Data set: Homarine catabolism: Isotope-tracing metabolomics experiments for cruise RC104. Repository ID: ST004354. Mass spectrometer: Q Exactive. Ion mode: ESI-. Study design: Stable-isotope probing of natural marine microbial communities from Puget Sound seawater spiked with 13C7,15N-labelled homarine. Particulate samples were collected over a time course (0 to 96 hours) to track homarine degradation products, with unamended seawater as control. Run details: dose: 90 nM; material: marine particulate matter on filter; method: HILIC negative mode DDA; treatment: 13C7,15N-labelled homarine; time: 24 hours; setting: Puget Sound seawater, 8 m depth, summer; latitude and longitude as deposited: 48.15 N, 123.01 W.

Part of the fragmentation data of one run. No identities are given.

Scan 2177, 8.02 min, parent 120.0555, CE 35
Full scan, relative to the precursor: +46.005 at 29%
#Mass	RA
61.9870	2.0
65.0134	3.4
66.9246	2.3
79.0289	3.1
94.9923	1.5
120.0556	100.0

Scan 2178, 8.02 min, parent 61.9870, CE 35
#Mass	RA
61.9872	100.0
61.9951	17.1

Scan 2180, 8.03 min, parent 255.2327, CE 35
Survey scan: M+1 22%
#Mass	RA
254.9071	0.6
255.2330	100.0

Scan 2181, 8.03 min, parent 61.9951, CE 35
#Mass	RA
61.9872	100.0
61.9951	16.9

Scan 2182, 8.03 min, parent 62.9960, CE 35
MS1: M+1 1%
#Mass	RA
62.9962	100.0

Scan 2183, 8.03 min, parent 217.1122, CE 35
#Mass	RA
62.9687	63.0
70.0224	93.6
77.1125	82.9
106.9190	72.1
140.9556	81.8
176.9289	100.0

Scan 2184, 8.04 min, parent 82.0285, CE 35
#Mass	RA
64.0181	7.3
65.9973	9.4
66.0086	7.2
67.0230	1.7
72.8845	1.4
82.0286	100.0

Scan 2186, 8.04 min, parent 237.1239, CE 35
#Mass	RA
116.0708	1.2
136.8617	2.8
173.1101	1.1
193.1342	6.7
196.9201	2.4
213.1546	1.0
225.0091	1.3
226.8832	1.7
237.1243	100.0

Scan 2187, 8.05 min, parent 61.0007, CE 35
#Mass	RA
60.9919	100.0

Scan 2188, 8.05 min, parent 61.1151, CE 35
#Mass	RA
60.9919	100.0

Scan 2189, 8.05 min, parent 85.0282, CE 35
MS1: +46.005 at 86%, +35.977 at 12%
#Mass	RA
68.9551	35.7
85.0283	100.0

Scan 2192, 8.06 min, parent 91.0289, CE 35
#Mass	RA
50.0024	19.1
59.9661	5.4
64.0181	4.9
65.0133	1.6
74.9896	23.2
75.9610	3.6
91.0290	100.0

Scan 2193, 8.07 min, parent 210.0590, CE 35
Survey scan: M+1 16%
#Mass	RA
61.9871	8.2
63.9612	9.4
64.9691	10.5
92.0493	6.1
94.9796	4.2
124.9903	100.0
141.0006	50.8
156.0116	42.0
210.0590	66.0

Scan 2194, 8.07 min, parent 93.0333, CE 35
#Mass	RA
64.0129	0.5
65.0133	3.1
65.0385	1.7
65.9972	1.8
73.0103	4.6
74.9896	1.2
76.9863	0.7
93.0334	100.0

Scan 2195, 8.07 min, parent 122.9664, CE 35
#Mass	RA
56.9946	31.1
58.0286	12.1
58.0590	6.0
59.9840	15.8
60.9919	14.8
64.0180	10.7
65.0133	8.6
66.9985	7.7
72.9713	9.5
77.0241	7.4
79.9561	61.1
81.0446	100.0
82.0286	26.8
91.9021	8.1
94.9796	36.6
95.0603	7.8
106.9085	7.1

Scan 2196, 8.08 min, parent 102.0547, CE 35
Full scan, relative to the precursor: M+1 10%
#Mass	RA
61.9872	68.5
73.0283	66.3
76.0163	5.3
102.0549	100.0

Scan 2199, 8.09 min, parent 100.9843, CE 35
#Mass	RA
56.9946	100.0
58.0286	45.0
59.0045	16.9
60.9919	82.2
61.9871	23.2
67.9104	21.4
69.9700	19.5
72.8982	20.2
72.9077	19.5
72.9463	18.9
73.0232	20.0
74.9927	22.0

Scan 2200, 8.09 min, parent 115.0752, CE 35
#Mass	RA
71.0127	12.7
71.0491	9.9
72.9122	5.7
72.9241	5.4
72.9503	3.7
72.9529	6.8
72.9919	4.3
73.0273	4.6
73.0395	11.2
97.0283	7.9
98.8884	5.0
115.0753	100.0

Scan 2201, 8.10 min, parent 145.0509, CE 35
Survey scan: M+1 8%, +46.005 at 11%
#Mass	RA
65.0133	7.4
67.9331	4.4
69.9388	4.7
69.9936	4.0
70.0005	4.7
73.0108	5.0
76.9692	7.4
77.0133	6.5
79.8734	5.4
80.9640	4.9
94.9796	92.1
95.9511	11.9
100.9246	4.8
118.0399	100.0
120.9589	53.4
121.9667	12.6
142.0559	4.7
145.0511	33.3

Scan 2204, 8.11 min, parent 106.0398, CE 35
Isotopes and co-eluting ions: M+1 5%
#Mass	RA
59.9953	4.9
64.0181	10.0
65.0133	17.1
79.0289	0.8
103.9191	0.9
106.0399	100.0

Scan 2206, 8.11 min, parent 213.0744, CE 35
#Mass	RA
63.9612	9.8
64.9691	19.8
65.9684	1.5
66.9648	0.8
92.0493	2.9
93.0527	3.6
136.0428	2.7
137.0463	1.6
141.0005	3.4
142.0042	4.3
146.0966	0.9
147.0999	6.6
148.1122	1.6
149.1156	11.9
156.0116	1.2
157.0152	2.2
213.0780	100.0

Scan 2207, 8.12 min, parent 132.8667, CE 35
#Mass	RA
62.9213	0.5
64.0181	0.6
65.0133	4.2
67.0289	1.0
74.9895	1.2
80.1001	0.6
82.0398	0.9
91.0289	3.3
92.0243	1.1
93.0002	8.6
95.0684	0.6
106.0399	2.9
115.0215	0.6
120.0509	0.6
132.8669	100.0

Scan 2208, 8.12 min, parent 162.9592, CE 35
#Mass	RA
56.9946	100.0
61.9872	14.0
65.0133	5.0
80.9156	4.3
81.0446	4.6
82.0398	15.1
94.9795	4.9
95.0602	4.1
120.0556	6.9
121.0396	8.3
121.0509	58.6
122.9665	40.1
136.0507	12.9
140.9772	35.1
160.9309	9.2
162.9594	9.0

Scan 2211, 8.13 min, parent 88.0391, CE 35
#Mass	RA
54.0392	14.4
56.9444	16.7
88.0393	100.0

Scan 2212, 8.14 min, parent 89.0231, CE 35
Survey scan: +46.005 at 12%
#Mass	RA
62.9531	2.6
71.0127	4.0
89.0232	100.0

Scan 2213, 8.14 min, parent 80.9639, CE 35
#Mass	RA
64.0181	5.7
65.0133	22.1
80.9640	100.0

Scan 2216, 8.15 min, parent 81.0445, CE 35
#Mass	RA
64.0181	4.9
65.0133	18.3
81.0446	100.0

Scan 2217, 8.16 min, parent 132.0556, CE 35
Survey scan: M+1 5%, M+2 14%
#Mass	RA
50.0024	4.1
64.0180	8.1
65.0133	16.9
66.9297	4.6
67.0290	73.1
72.9223	4.7
77.0133	8.2
81.0447	18.6
91.0290	100.0
93.0001	8.9
105.0446	37.8
132.0558	88.7

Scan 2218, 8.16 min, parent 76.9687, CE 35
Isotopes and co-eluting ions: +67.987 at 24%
#Mass	RA
59.9661	3.7
59.9841	3.6
76.9688	100.0

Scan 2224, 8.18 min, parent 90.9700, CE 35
#Mass	RA
50.0024	29.5
59.0126	2.9
59.9661	4.8
64.0181	7.0
73.0866	1.5
74.9895	23.9
75.9610	3.9
90.9701	100.0

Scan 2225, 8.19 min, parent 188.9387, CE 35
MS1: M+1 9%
#Mass	RA
56.9946	97.4
59.9841	17.1
61.9871	8.8
65.0133	4.7
103.0582	4.5
106.0398	8.8
127.0753	4.8
142.9100	5.0
147.0667	11.9
162.0665	5.2
162.9592	4.7
171.0658	4.7
188.9386	100.0

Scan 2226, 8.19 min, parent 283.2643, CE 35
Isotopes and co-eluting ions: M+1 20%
#Mass	RA
61.9872	0.8
283.2643	100.0

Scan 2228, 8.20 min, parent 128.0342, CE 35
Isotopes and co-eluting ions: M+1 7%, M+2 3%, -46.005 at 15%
#Mass	RA
56.9183	0.7
64.9259	0.8
79.9561	1.5
82.0286	1.6
84.0443	1.1
110.9563	0.8
128.0343	100.0

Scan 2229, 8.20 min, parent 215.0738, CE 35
#Mass	RA
65.9570	10.4
66.9648	21.2
92.0493	2.5
93.0527	2.9
138.0385	2.7
139.0419	1.9
142.9963	4.2
143.9997	4.5
144.0081	5.0
147.0999	7.9
148.9610	0.9
149.1155	12.6
158.0075	1.5
159.0106	2.1
171.0192	1.0
215.0736	100.0

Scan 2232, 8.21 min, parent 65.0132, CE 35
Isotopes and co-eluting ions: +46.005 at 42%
#Mass	RA
61.0639	0.6
65.0133	100.0

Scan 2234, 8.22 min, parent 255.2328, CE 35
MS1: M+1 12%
#Mass	RA
254.9066	0.6
254.9196	0.5
255.2329	100.0

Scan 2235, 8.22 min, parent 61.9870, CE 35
#Mass	RA
61.9872	100.0
61.9952	18.6

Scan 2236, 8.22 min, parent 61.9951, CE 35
#Mass	RA
61.9872	100.0
61.9952	16.8

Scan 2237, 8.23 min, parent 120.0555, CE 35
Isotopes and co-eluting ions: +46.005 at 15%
#Mass	RA
57.0261	2.1
61.9871	4.4
65.0133	3.2
79.0289	4.5
94.9918	1.8
103.9186	2.8
103.9667	1.6
120.0556	100.0

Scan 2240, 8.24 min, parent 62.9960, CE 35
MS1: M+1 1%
#Mass	RA
60.9919	0.6
62.9962	100.0

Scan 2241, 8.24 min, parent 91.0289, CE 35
#Mass	RA
50.0024	20.8
59.0126	3.0
59.9661	4.7
64.0056	1.2
64.0181	5.3
65.0132	1.3
70.0870	1.4
74.9895	27.6
75.9610	5.2
76.9688	1.7
87.9039	1.3
87.9629	1.2
91.0290	100.0

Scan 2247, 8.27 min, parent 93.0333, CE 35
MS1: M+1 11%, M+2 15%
#Mass	RA
65.0133	3.4
65.0385	1.1
65.9973	1.7
66.0086	0.6
66.9431	0.8
73.0103	4.0
74.9895	1.3
93.0334	100.0

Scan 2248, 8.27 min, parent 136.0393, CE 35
#Mass	RA
61.9872	81.8
63.9613	35.6
65.0135	35.3
65.9974	33.8
79.9011	28.6
92.0494	67.8
94.9166	32.0
96.0318	41.4
109.0395	55.2
118.0401	50.1
136.0393	100.0

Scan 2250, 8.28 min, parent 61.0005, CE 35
#Mass	RA
60.9919	100.0

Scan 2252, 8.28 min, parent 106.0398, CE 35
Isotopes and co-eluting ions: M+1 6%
#Mass	RA
59.9953	3.6
64.0181	11.2
65.0133	15.2
103.9191	1.0
106.0399	100.0

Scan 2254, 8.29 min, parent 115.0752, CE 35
#Mass	RA
56.8892	5.5
59.0660	6.3
71.0126	17.2
71.0490	9.7
73.0396	13.5
73.9385	6.7
115.0753	100.0

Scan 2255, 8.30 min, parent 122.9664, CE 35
#Mass	RA
55.0605	6.4
56.9946	46.1
58.0287	16.6
59.9841	13.6
60.9919	15.5
65.0132	12.4
66.0086	8.8
73.0964	7.0
79.9562	45.4
81.0446	100.0
82.0286	39.0
94.9795	28.1
95.0126	9.3
96.0441	17.5
97.1299	8.4
110.1302	8.3
111.9742	7.3

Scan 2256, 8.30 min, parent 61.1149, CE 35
#Mass	RA
60.9919	100.0

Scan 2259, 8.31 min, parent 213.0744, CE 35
#Mass	RA
63.9612	9.7
64.9691	19.8
65.9684	1.4
92.0493	2.6
93.0527	3.1
136.0428	2.6
137.0465	1.7
141.0006	3.1
142.0041	4.3
146.0965	0.9
147.0999	6.8
148.1122	1.5
149.1156	11.5
156.0117	1.5
157.0153	2.0
213.0780	100.0

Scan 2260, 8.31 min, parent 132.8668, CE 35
#Mass	RA
64.0179	0.6
65.0134	2.5
74.9895	0.9
90.0216	0.5
91.0289	1.7
91.9039	0.5
92.0322	0.9
93.0002	7.0
106.0399	2.1
115.0206	0.8
127.9085	0.5
132.8668	100.0

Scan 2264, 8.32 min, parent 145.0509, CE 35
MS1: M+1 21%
#Mass	RA
64.0180	6.7
65.0133	4.8
65.0284	4.4
73.9677	4.4
77.0133	10.7
79.9562	6.4
88.9324	4.4
94.9795	27.9
95.9509	7.4
118.0400	100.0
120.9590	18.0
121.9669	5.4
130.0281	5.0
145.0511	38.9

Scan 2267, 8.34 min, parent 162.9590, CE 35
#Mass	RA
56.9946	100.0
61.9872	14.1
82.0399	8.9
121.0509	32.9
122.9665	37.9
136.0505	8.4
140.9772	30.6
162.9594	9.1

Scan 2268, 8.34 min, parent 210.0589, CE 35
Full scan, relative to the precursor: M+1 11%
#Mass	RA
61.9871	5.8
63.9613	15.1
64.9690	13.7
92.0494	8.6
124.9904	62.1
141.0007	76.1
156.0117	58.7
156.0558	3.1
164.0022	3.9
183.0669	4.6
210.0591	100.0

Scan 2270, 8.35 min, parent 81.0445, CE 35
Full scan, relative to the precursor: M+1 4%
#Mass	RA
64.0181	5.2
65.0133	17.9
81.0446	100.0

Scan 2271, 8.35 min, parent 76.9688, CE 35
#Mass	RA
59.9661	3.5
59.9841	4.8
76.9688	100.0

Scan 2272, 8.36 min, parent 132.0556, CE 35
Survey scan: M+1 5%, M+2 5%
#Mass	RA
64.0181	7.3
65.0134	19.8
67.0290	73.4
77.0133	8.6
81.0447	16.3
91.0290	100.0
93.0001	4.8
105.0447	27.0
132.0557	81.0

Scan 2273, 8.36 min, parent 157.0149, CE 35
#Mass	RA
65.0134	5.5
90.9702	100.0
92.0494	7.5
93.0528	30.9
115.0291	5.1
130.0401	15.5
157.0153	56.4

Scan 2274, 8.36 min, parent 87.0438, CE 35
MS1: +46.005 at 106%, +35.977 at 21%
#Mass	RA
51.5394	3.9
68.6490	4.0
69.9732	4.1
82.8078	4.6
87.0439	100.0

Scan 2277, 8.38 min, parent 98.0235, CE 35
#Mass	RA
69.8970	4.5
98.0236	100.0

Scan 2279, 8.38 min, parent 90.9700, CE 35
#Mass	RA
50.0024	14.7
59.0127	1.6
59.9661	3.8
63.9927	1.0
64.0180	3.6
65.0134	1.3
74.9896	21.0
75.9610	3.3
90.9701	100.0
